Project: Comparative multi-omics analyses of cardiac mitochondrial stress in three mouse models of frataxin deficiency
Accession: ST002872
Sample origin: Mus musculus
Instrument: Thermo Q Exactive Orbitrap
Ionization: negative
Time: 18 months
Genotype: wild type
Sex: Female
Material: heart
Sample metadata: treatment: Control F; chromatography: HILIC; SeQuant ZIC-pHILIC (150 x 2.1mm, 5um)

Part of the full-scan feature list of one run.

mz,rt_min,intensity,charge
521.151,11.06,2.4e5,1
73.794,11.06,2.4e5,-
86.516,11.06,1.9e5,-
272.045,11.06,1.6e5,-
693.118,11.08,7.3e6,1
77.016,11.08,3.1e5,-
131.082,11.10,7.0e5,1
445.981,11.10,3.3e5,1
346.056,11.12,7.0e7,1
86.516,11.14,2.2e5,-
529.122,11.16,3.5e5,1
346.073,11.16,3.3e5,-
218.035,11.16,1.7e5,-
89.024,11.18,8.3e6,-
88.004,11.18,1.1e6,-
228.064,11.20,3.5e5,-
428.058,11.20,1.8e5,1
242.080,11.22,2.1e6,1
168.043,11.22,1.2e6,1
377.113,11.22,5.2e5,1
653.139,11.26,1.7e6,1
155.002,11.32,2.5e5,-
306.076,11.34,2.0e7,1
119.035,11.34,2.4e6,-
613.160,11.34,4.6e5,1
89.024,11.38,7.4e6,-
146.046,11.42,1.0e8,-
195.051,11.42,2.0e6,1
324.094,11.42,8.0e5,1
175.025,11.42,3.1e5,-
328.058,11.42,3.0e5,1
431.091,11.42,2.4e5,1
493.109,11.42,1.7e5,-
146.039,11.46,9.9e5,-
593.143,11.46,2.6e5,1
196.028,11.48,6.4e5,1
147.043,11.48,5.5e5,1
146.046,11.50,1.5e8,1
129.019,11.50,1.1e6,-
74.025,11.50,7.5e5,-
168.027,11.50,1.9e5,-
102.056,11.52,3.6e6,1
315.081,11.52,1.1e6,1
183.971,11.52,2.4e5,-
331.046,11.52,2.2e5,1
293.099,11.52,1.7e5,-
128.035,11.54,1.4e7,1
308.098,11.54,8.8e5,1
166.018,11.54,6.1e5,1
245.971,11.54,3.3e5,1
286.060,11.56,9.7e6,1
130.087,11.56,4.2e5,-
337.063,11.56,1.9e5,-
455.095,11.56,1.7e5,1
89.024,11.58,7.0e6,-
116.035,11.58,5.7e5,-
146.094,11.58,2.9e5,-
155.001,11.60,2.4e5,-
101.024,11.62,5.4e5,1
272.054,11.62,3.7e5,-
766.106,11.62,2.6e5,1
229.083,11.62,2.6e5,1
382.550,11.64,1.3e6,2
252.055,11.64,5.2e5,1
301.065,11.64,3.8e5,-
160.061,11.64,2.3e5,-
547.121,11.66,3.3e5,1
294.083,11.66,2.1e5,-
165.019,11.68,3.3e6,1
117.019,11.68,1.8e6,-
88.004,11.68,1.1e6,-
101.024,11.68,6.6e5,-
122.025,11.68,3.9e5,-
137.035,11.68,2.3e5,-
267.072,11.68,2.1e5,-
218.067,11.68,1.8e5,-
121.029,11.70,1.4e6,-
132.024,11.70,3.6e5,-
89.024,11.72,7.0e6,-
253.050,11.72,8.2e5,1
112.999,11.72,4.5e5,-
620.136,11.72,1.9e5,1
132.030,11.74,5.4e7,1
133.033,11.74,2.5e6,1
115.004,11.74,7.0e5,1
88.040,11.76,1.1e6,-
114.020,11.76,6.1e5,-
115.921,11.76,1.8e5,-
287.050,11.78,8.8e5,-
231.955,11.78,2.5e5,-
110.985,11.78,1.8e5,-
143.976,11.81,1.7e5,-
145.050,11.85,2.5e5,-
188.056,11.85,1.9e5,-
221.025,11.87,2.2e5,-
247.049,11.87,1.8e5,-
194.906,11.89,1.6e5,-
149.994,11.91,4.2e6,1
109.004,11.91,2.8e6,1
135.971,11.91,3.2e5,-
134.894,11.91,2.6e5,-
155.002,11.91,2.6e5,-
161.045,11.91,2.6e5,-
215.033,11.91,2.5e5,-
204.051,11.91,2.1e5,-
105.960,11.91,2.0e5,-
116.928,11.91,1.7e5,-
239.077,11.93,2.9e6,1
179.056,11.93,2.0e6,1
304.044,11.93,8.2e5,1
225.061,11.93,4.4e5,1
200.056,11.93,3.4e5,1
122.025,11.95,3.5e5,-
253.009,11.97,2.0e5,-
402.986,11.99,2.7e5,-
365.002,11.99,2.4e5,-
89.024,12.01,6.2e6,-
270.932,12.01,1.4e6,-
537.015,12.01,2.2e5,-
343.020,12.03,1.6e7,1
171.006,12.06,3.4e7,1
515.033,12.06,1.1e6,1
401.025,12.06,5.4e5,1
78.959,12.06,4.7e5,-
312.025,12.06,2.9e5,1
140.012,12.08,3.0e6,-
229.012,12.08,1.0e6,1
175.025,12.08,2.7e5,-
346.054,12.14,1.5e6,1
558.064,12.14,1.0e6,1
448.113,12.16,2.2e5,1
174.041,12.18,6.9e6,1
131.035,12.18,4.9e5,-
130.051,12.18,3.6e5,1
363.033,12.20,8.8e5,1
156.030,12.20,2.0e5,-
495.042,12.22,5.6e5,1
381.044,12.22,4.7e5,-
598.036,12.22,1.8e5,1
323.028,12.26,1.7e6,1
210.028,12.26,1.4e6,1
303.032,12.28,6.1e5,1
255.075,12.28,5.5e5,1
133.052,12.28,4.1e5,-
637.057,12.30,1.6e5,1
426.022,12.33,9.9e6,1
853.050,12.33,2.7e5,1
613.139,12.33,1.7e5,1
89.024,12.35,6.2e6,-
448.004,12.35,1.9e5,1
147.030,12.37,2.2e6,1
243.027,12.37,8.3e5,1
316.034,12.37,3.5e5,1
191.020,12.39,2.3e6,1
129.019,12.39,1.7e6,1
87.009,12.39,6.7e5,-
239.034,12.39,5.9e5,1
401.057,12.39,2.6e5,1
383.046,12.39,1.9e5,1
606.074,12.41,2.3e6,1
209.030,12.41,6.9e5,-
88.004,12.43,1.1e6,-
151.015,12.43,9.6e5,-
101.024,12.43,6.2e5,-
302.533,12.43,2.5e5,-
333.059,12.43,2.2e5,-
122.025,12.45,3.8e5,-
96.969,12.47,3.4e6,-
445.053,12.47,6.0e5,1
347.040,12.49,2.1e6,1
224.023,12.49,1.6e6,1
298.024,12.49,5.8e5,1
288.997,12.49,2.8e5,-
307.007,12.49,2.4e5,-
268.983,12.51,4.2e5,-
117.014,12.51,4.1e5,-
523.999,12.51,3.6e5,1
322.000,12.51,2.0e5,-
341.004,12.51,1.6e5,-
96.966,12.51,1.6e5,-
78.959,12.53,1.6e6,-
445.016,12.53,7.7e5,1
229.012,12.53,4.7e5,1
116.985,12.53,1.6e5,-
326.989,12.55,2.7e5,-
134.943,12.55,1.7e5,-
117.019,12.57,7.4e7,1
118.023,12.57,3.5e6,1
129.019,12.57,9.1e5,-
132.946,12.57,4.9e5,-
114.020,12.57,3.8e5,-
203.103,12.57,1.8e5,-
158.925,12.57,1.7e5,-
96.969,12.59,3.7e7,-
78.959,12.59,2.5e6,-
73.029,12.59,1.9e6,1
112.052,12.59,1.6e6,-
96.969,12.61,3.7e7,1
194.946,12.61,3.7e7,1
176.936,12.61,1.3e7,1
